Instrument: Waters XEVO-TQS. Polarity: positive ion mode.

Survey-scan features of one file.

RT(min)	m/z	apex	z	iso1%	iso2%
15.97	392.961	3.7e7	-	-	-
15.97	393.473	3.5e7	-	-	-
15.97	392.833	3.1e7	-	-	-
15.97	392.897	2.9e7	-	-	-
15.97	393.601	2.9e7	-	-	-
15.97	393.665	2.3e7	-	-	-
15.97	101.152	2.3e7	-	-	-
15.99	393.281	3.8e7	-	-	-
16.02	393.345	3.9e7	-	-	-
16.29	99.743	4.2e7	-	-	-
16.31	99.999	5.3e7	-	-	-
16.31	99.935	5.3e7	-	-	-
16.31	100.384	3.4e7	-	-	-
16.39	100.320	4.6e7	-	-	-
16.39	99.551	2.6e7	-	-	-
16.71	100.064	5.6e7	-	-	-
16.93	84.949	2.4e7	-	-	-
17.31	365.236	1.3e8	-	-	-
17.31	365.044	1.3e8	-	-	-
17.34	365.108	1.3e8	-	-	-
17.34	365.172	1.3e8	-	-	-
17.38	365.236	1.3e8	-	-	-
17.38	364.852	1.3e8	-	-	-
17.38	364.980	1.3e8	-	-	-
17.39	277.257	2.4e7	-	-	-
17.41	365.364	1.3e8	-	-	-
17.41	365.300	1.3e8	-	-	-
17.41	364.916	1.3e8	-	-	-
17.43	364.788	1.3e8	-	-	-
17.48	365.364	1.3e8	-	-	-
17.48	364.724	1.3e8	-	-	-
17.53	202.848	2.7e7	-	-	-
17.53	441.494	2.3e7	-	-	-
17.53	441.430	2.3e7	-	-	-
17.54	364.724	1.3e8	-	-	-
17.54	441.174	2.7e7	-	-	-
17.54	441.302	2.6e7	-	-	-
17.56	366.133	4.2e7	-	-	-
17.56	293.265	2.8e7	-	-	-
17.56	203.168	2.8e7	-	-	-
